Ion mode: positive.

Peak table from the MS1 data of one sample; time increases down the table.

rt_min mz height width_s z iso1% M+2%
9.69 220.023 6.0e3 10 - - -
9.70 109.076 7.1e3 145 - - -
9.73 429.371 1.7e4 5 1 30 7
9.80 217.104 1.1e4 37 - - -
9.80 576.409 5.9e3 28 - - -
9.83 261.130 1.0e4 12 - - -
9.87 415.355 8.7e3 4 - - -
9.88 416.364 1.2e4 6 1 26 -
9.88 431.350 6.2e3 4 1 33 20
9.88 453.333 5.9e3 5 - - -
9.89 229.139 8.0e3 2 - - -
10.00 284.294 2.1e4 3 - - -
10.00 140.999 1.3e4 2 - - -
10.00 338.342 1.2e4 2 - - -
10.00 393.205 9.9e3 1 - - -
10.00 310.308 8.5e3 2 - - -
10.01 229.139 9.3e3 21 - - -
10.01 361.234 5.6e3 39 1 19 -
10.01 234.040 1.7e4 23 - - -
10.01 532.384 6.6e3 37 - - -
10.01 581.366 5.8e3 13 - - -
10.01 808.581 5.7e3 25 1 49 -
10.01 220.023 5.7e3 11 - - -
10.03 217.104 1.3e4 5 - - -
10.03 149.081 5.9e3 32 - - -
10.08 166.105 8.3e3 37 - - -
10.12 558.484 5.5e3 5 1 41 -
10.14 217.104 1.2e4 15 - - -
10.19 445.366 1.2e4 4 1 29 13
10.19 429.585 1.0e4 3 1 17 -
10.20 234.040 1.6e4 12 - - -
10.20 261.130 1.1e4 20 - - -
10.21 166.104 8.0e3 16 - - -
10.21 220.023 5.5e3 3 - - -
10.23 576.415 5.6e3 3 - - -
10.25 220.023 5.3e3 3 1 20 -
10.27 576.407 5.5e3 3 - - -
10.38 102.127 1.0e4 58 - - -
10.38 576.406 5.5e3 5 1 32 9
10.39 261.130 9.9e3 5 - - -
10.40 229.139 8.1e3 6 - - -
10.41 166.102 6.6e3 2 - - -
10.43 234.037 1.5e4 3 - - -
10.47 234.040 1.6e4 12 1 14 -
10.48 226.952 5.3e3 2 - - -
10.50 140.997 9.9e3 2 - - -
10.50 338.337 7.4e3 2 - - -
10.51 111.090 1.3e4 6 - - -
10.51 150.101 7.7e3 7 - - -
10.51 166.104 1.1e4 4 - - -
10.53 97.075 9.7e3 5 - - -
10.55 102.126 3.0e4 5 1 7 -
10.56 437.194 6.1e3 4 - - -
10.58 147.103 3.6e4 2 - - -
10.58 106.057 2.5e4 2 - - -
10.58 361.234 2.3e4 3 1 18 -
10.58 359.240 1.9e4 3 1 18 -
10.58 217.104 1.7e4 4 - - -
10.58 149.930 1.4e4 2 - - -
10.58 229.139 1.3e4 3 - - -
10.58 121.965 1.3e4 2 - - -
10.58 138.101 9.9e3 7 - - -
10.58 185.113 9.8e3 4 1 8 -
10.58 301.073 8.5e3 3 - - -
10.58 326.876 7.4e3 3 - - -
10.58 425.214 6.5e3 3 - - -
10.58 441.295 6.1e3 2 - - -
10.58 165.112 3.5e4 2 - - -
10.58 158.963 3.3e4 3 - - -
10.58 118.121 2.9e4 5 1 6 -
10.58 125.086 2.8e4 7 - - -
10.58 669.417 2.7e4 2 - - -
10.58 166.107 1.7e4 2 - - -
10.58 236.070 1.6e4 4 - - -
10.58 148.086 1.5e4 3 - - -
10.58 713.442 1.1e4 2 - - -
10.58 532.385 8.7e3 4 - - -
10.58 189.112 7.8e3 3 - - -
10.58 162.102 6.1e3 3 - - -
10.58 879.738 5.5e3 3 1 53 -
10.59 261.130 3.4e4 2 - - -
10.59 576.408 1.2e4 3 - - -
10.59 110.070 8.4e3 6 - - -
10.59 206.139 5.3e3 2 - - -
10.59 666.483 3.3e4 2 1 36 -
10.59 723.494 3.0e4 2 - - -
10.59 305.157 2.9e4 2 - - -
10.59 854.567 2.9e4 2 - - -
10.59 896.544 2.4e4 2 1 39 -
10.59 808.869 2.4e4 1 - - -
10.59 393.209 1.8e4 2 - - -
10.59 437.234 1.6e4 2 - - -
10.59 902.574 1.2e4 1 - - -
10.59 163.097 1.0e4 3 - - -
10.59 309.087 7.0e3 1 - - -
10.59 880.584 5.8e3 1 - - -
10.60 802.524 2.5e4 2 1 54 -
10.60 858.594 2.2e4 2 - - -
10.60 797.523 2.2e4 2 - - -
10.60 818.595 2.0e4 2 - - -
10.60 912.520 1.9e4 1 - - -
10.60 856.572 1.8e4 2 - - -
10.60 721.474 1.6e4 1 - - -
10.60 773.507 1.3e4 2 - - -
10.60 544.341 1.3e4 2 - - -
10.60 800.526 1.3e4 2 - - -
10.60 884.599 7.9e3 2 - - -
10.60 866.517 7.6e3 2 - - -
10.60 786.881 3.7e4 1 - - -
10.60 474.832 3.7e4 1 - - -
10.60 198.939 3.6e4 2 1 25 -
10.60 232.927 3.6e4 2 - - -
10.60 842.521 2.8e4 1 - - -
10.60 273.914 2.6e4 2 - - -
10.60 494.810 2.6e4 2 - - -
10.60 764.058 2.6e4 1 2 148 -
10.60 779.052 2.6e4 1 - - -
10.60 477.753 1.9e4 2 - - -
10.60 723.048 1.9e4 1 - - -
10.60 361.272 1.8e4 2 - - -
10.60 385.901 1.8e4 1 - - -
10.60 784.868 1.8e4 2 - - -
10.60 729.590 1.5e4 2 - - -
10.60 868.531 1.5e4 2 - - -
10.60 765.547 1.4e4 2 - - -
10.60 405.790 1.4e4 2 2 42 -
10.60 738.532 1.3e4 1 - - -
10.60 806.088 1.3e4 1 - - -
10.60 894.543 1.2e4 2 - - -
10.60 218.911 1.1e4 2 - - -
10.60 526.292 1.1e4 3 - - -
10.60 363.271 9.5e3 2 - - -
10.60 749.493 9.0e3 2 - - -
10.60 473.727 8.1e3 2 - - -
10.60 456.762 7.9e3 2 - - -
10.60 453.787 6.6e3 1 - - -
10.60 371.464 6.1e3 1 - - -
10.61 774.617 3.8e4 2 1 41 -
10.61 362.253 3.4e4 2 - - -
10.61 718.578 3.2e4 2 1 38 45
10.61 230.886 3.0e4 3 - - -
10.61 413.784 3.0e4 2 2 34 -
10.61 763.612 2.8e4 2 - - -
10.61 689.561 2.8e4 2 - - -
10.61 426.319 2.8e4 2 2 63 -
10.61 380.266 2.8e4 2 - - -
10.61 835.605 2.7e4 2 - - -
10.61 392.782 2.4e4 2 - - -
10.61 386.760 2.4e4 2 2 41 -
10.61 776.558 2.3e4 2 - - -
10.61 793.072 2.3e4 1 - - -
10.61 731.602 2.3e4 2 - - -
10.61 385.754 2.2e4 2 - - -
10.61 404.788 2.2e4 2 - - -
10.61 364.256 2.1e4 3 - - -
10.61 476.310 2.1e4 2 - - -
10.61 422.760 2.0e4 2 - - -
10.61 601.516 2.0e4 2 1 40 -
10.61 773.621 2.0e4 2 - - -
10.61 797.630 1.9e4 2 - - -
10.61 838.631 1.8e4 2 - - -
10.61 716.517 1.8e4 2 - - -
10.61 815.693 1.8e4 2 - - -
10.61 383.789 1.7e4 2 - - -
10.61 603.534 1.7e4 1 - - -
10.61 339.217 1.7e4 2 - - -
10.61 707.544 1.6e4 2 - - -
10.61 577.518 1.6e4 3 1 41 -
10.61 390.763 1.5e4 2 - - -
10.61 423.766 1.5e4 2 - - -
10.61 476.747 1.5e4 2 - - -
10.61 700.525 1.5e4 2 - - -
10.61 411.262 1.5e4 2 - - -
10.61 384.287 1.4e4 2 2 79 -
10.61 385.280 1.3e4 2 - - -
10.61 336.221 1.3e4 2 - - -
10.61 497.195 1.3e4 1 - - -
10.61 785.080 1.1e4 1 - - -
10.61 804.056 1.1e4 1 - - -
10.61 736.592 1.1e4 2 - - -
10.61 721.588 1.0e4 2 - - -
10.61 717.587 1.0e4 2 - - -
10.61 548.405 1.0e4 2 - - -
10.61 701.547 9.9e3 2 - - -
10.61 529.727 9.7e3 2 - - -
10.61 223.987 9.3e3 7 - - -
10.61 346.255 9.2e3 1 - - -
10.61 490.813 8.7e3 3 - - -
10.61 502.497 8.7e3 2 - - -
10.61 759.055 8.5e3 2 - - -
10.61 522.359 7.9e3 2 - - -
10.61 784.072 7.4e3 1 - - -
10.61 846.505 7.2e3 1 - - -
10.61 437.785 7.1e3 2 - - -
10.61 360.219 7.0e3 2 - - -
10.61 377.744 5.9e3 2 - - -
10.61 576.500 5.7e3 2 - - -
10.61 343.286 3.9e4 3 2 47 -
10.61 381.743 3.5e4 3 2 44 -
10.61 394.749 2.7e4 2 2 45 -
10.61 770.617 2.7e4 3 1 69 -
10.61 748.524 2.4e4 2 - - -
10.61 575.509 1.7e4 2 1 39 -
10.61 407.763 1.7e4 3 - - -
10.61 379.255 1.6e4 2 2 45 -
10.61 627.534 1.5e4 3 1 43 -
10.61 337.201 1.4e4 2 - - -
10.61 143.979 1.3e4 2 - - -
10.61 421.229 1.3e4 2 2 55 -
10.61 625.516 1.2e4 3 - - -
10.61 464.237 1.1e4 2 - - -
10.61 583.510 8.8e3 2 - - -
10.61 391.273 8.7e3 2 - - -
10.61 485.735 8.7e3 2 - - -
10.61 719.436 6.3e3 3 - - -
10.61 471.722 5.5e3 2 - - -
10.61 480.726 5.4e3 3 - - -
10.62 230.889 3.6e4 38 - - -
10.62 271.913 3.0e4 8 - - -
10.62 100.955 2.1e4 3 - - -
10.62 299.886 1.6e4 3 - - -
10.62 395.757 1.1e4 2 - - -
10.62 167.984 1.0e4 3 - - -
10.62 335.168 8.3e3 3 - - -
10.62 407.248 6.8e3 2 - - -
10.62 173.928 6.6e3 10 - - -
10.62 327.206 6.4e3 3 - - -
10.62 165.986 3.5e4 3 - - -
10.62 163.989 1.7e4 3 - - -
10.62 124.956 1.7e4 5 - - -
10.62 953.424 1.3e4 1 - - -
10.62 402.731 5.6e3 2 - - -
10.63 943.398 1.9e4 1 - - -
10.63 182.960 1.2e4 2 - - -
10.63 969.414 9.4e3 1 - - -
10.63 941.389 8.5e3 1 - - -
10.63 108.960 6.0e3 7 - - -
10.63 189.112 5.4e3 3 - - -
10.63 225.911 2.9e4 3 - - -
10.63 369.350 2.4e4 4 1 29 -
10.63 174.954 2.4e4 3 - - -
10.63 126.967 1.4e4 2 - - -
10.63 133.927 1.3e4 3 - - -
10.63 238.943 9.5e3 3 - - -
10.63 99.511 9.0e3 6 - - -
10.63 117.957 6.4e3 6 - - -
10.63 209.933 5.3e3 2 - - -
10.64 131.928 2.9e4 3 - - -
10.64 90.506 2.6e4 5 - - -
10.64 115.961 1.7e4 6 - - -
10.64 125.081 1.4e4 7 - - -
10.64 126.970 1.3e4 2 - - -
10.64 186.956 1.1e4 6 - - -
10.64 197.914 1.1e4 3 - - -
10.64 91.504 1.1e4 5 - - -
10.64 163.096 1.0e4 4 - - -
10.64 165.111 9.4e3 4 - - -
10.64 156.985 8.3e3 2 - - -
10.64 243.919 6.5e3 3 - - -
10.64 201.974 5.8e3 3 - - -
10.64 184.001 1.8e4 10 - - -
10.64 278.891 1.3e4 6 - - -
10.64 186.953 1.1e4 7 - - -
10.64 231.907 8.4e3 3 - - -
10.64 279.092 8.3e3 4 - - -
10.64 156.982 8.0e3 6 - - -
10.64 149.082 7.4e3 5 - - -
10.64 101.949 6.7e3 8 - - -
10.64 151.036 5.3e3 2 - - -
10.65 89.506 3.7e4 21 - - -
10.65 81.520 3.1e4 8 - - -
10.65 111.982 2.0e4 19 - - -
10.65 247.163 1.6e4 5 - - -
10.65 127.966 7.9e3 3 - - -
10.66 149.955 8.3e3 7 - - -
10.67 118.064 1.5e4 10 1 9 -
10.67 258.887 1.2e4 32 - - -
10.67 61.007 1.1e4 8 - - -
10.67 68.993 1.0e4 20 - - -
10.67 73.531 5.8e3 10 - - -
10.67 189.961 5.5e3 5 - - -
10.68 275.888 1.8e4 9 - - -
10.68 126.955 1.0e4 36 - - -
10.68 156.041 7.9e3 11 - - -
10.68 169.976 3.0e4 27 - - -
10.68 288.920 9.5e3 5 - - -
10.68 244.946 6.2e3 11 - - -
10.69 219.896 3.5e4 9 - - -
10.69 112.955 3.1e4 13 - - -
10.69 239.966 1.6e4 7 - - -
10.69 176.970 9.4e3 17 - - -
10.69 82.013 9.1e3 12 - - -
10.69 237.907 6.7e3 5 - - -
10.69 191.940 6.6e3 72 - - -
10.69 56.965 5.3e3 13 - - -
10.69 260.925 2.4e4 7 - - -
10.69 297.872 1.0e4 13 - - -
10.70 392.815 1.3e4 8 1 16 -
10.70 272.933 9.8e3 7 - - -
10.70 347.817 8.8e3 18 - - -
10.70 123.039 1.8e4 15 - - -
10.71 167.011 2.3e4 17 - - -
10.72 236.939 1.1e4 7 - - -
10.73 208.942 3.3e4 14 - - -
10.73 271.916 2.3e4 26 - - -
10.73 247.891 1.4e4 4 - - -
10.74 171.992 1.6e4 22 - - -
10.75 148.976 8.0e3 13 - - -
10.78 279.092 7.9e3 2 - - -
10.78 302.928 7.5e3 13 - - -
10.78 105.952 6.7e3 18 - - -
10.80 236.939 1.1e4 16 - - -
10.81 218.974 1.5e4 20 - - -
10.82 115.977 6.0e3 42 - - -
10.83 247.891 6.3e3 15 - - -
10.83 279.089 7.1e3 2 - - -
10.85 98.512 7.8e3 23 - - -
10.86 248.900 6.6e3 2 - - -
10.88 318.898 9.9e3 23 - - -
10.88 307.904 6.1e3 43 - - -
10.89 195.958 5.8e3 18 - - -
10.90 234.946 7.6e3 28 - - -
10.91 155.988 5.3e3 7 - - -
10.91 145.955 6.2e3 31 - - -
10.93 276.895 1.1e4 36 - - -
10.93 219.899 7.7e3 3 - - -
10.93 334.871 7.0e3 12 - - -
10.94 259.892 9.6e3 26 - - -
10.94 323.876 5.8e3 24 - - -
10.94 248.900 6.9e3 18 - - -
10.95 114.965 1.3e4 41 - - -
10.95 129.951 7.3e3 46 - - -
10.96 155.989 5.7e3 4 - - -
10.97 334.869 6.4e3 14 - - -
11.00 316.050 2.8e4 1 1 13 -
11.00 88.951 2.4e4 1 - - -
11.00 198.938 1.9e4 2 - - -
11.00 131.084 1.2e4 1 - - -
11.00 77.037 1.2e4 1 - - -
11.00 88.020 1.1e4 1 - - -
11.00 100.109 9.2e3 2 - - -
11.00 368.843 6.7e3 3 - - -
11.01 142.079 1.2e4 24 - - -
11.01 287.888 2.2e4 24 - - -
11.03 111.967 1.3e4 19 - - -
11.03 200.994 1.2e4 34 - - -
11.03 247.894 5.4e3 6 - - -
11.04 248.897 5.8e3 5 - - -
11.07 219.896 6.6e3 4 - - -
11.13 305.899 5.5e3 26 - - -
11.14 258.883 6.2e3 3 - - -
11.16 215.092 7.3e3 25 - - -
11.18 236.936 8.1e3 3 - - -
11.21 219.896 6.0e3 6 - - -
11.23 219.899 5.5e3 3 - - -
11.24 255.942 9.7e3 7 - - -
11.25 219.896 5.5e3 6 - - -
11.26 195.959 5.3e3 32 - - -
11.29 218.148 1.3e4 2 - - -
11.29 218.974 5.8e3 2 - - -
11.35 255.938 8.8e3 2 - - -
11.39 273.951 1.3e4 37 - - -
11.45 236.070 3.5e4 28 - - -
11.45 298.044 7.5e3 3 - - -
11.50 241.978 3.8e4 2 - - -
11.50 88.950 2.7e4 1 - - -
11.50 77.037 1.9e4 1 - - -
11.50 198.939 1.8e4 1 - - -
11.50 88.021 1.4e4 1 - - -
11.50 188.916 1.2e4 3 - - -
11.50 220.872 1.1e4 2 - - -
11.50 231.907 1.0e4 5 - - -
11.50 350.833 1.0e4 1 - - -
11.50 100.110 1.0e4 2 - - -
11.50 368.840 6.4e3 2 - - -
11.52 236.939 7.9e3 8 - - -
11.54 232.930 5.5e3 3 - - -
11.63 236.070 3.7e4 5 - - -
11.73 165.045 6.2e3 66 - - -
11.90 236.073 3.9e4 6 - - -
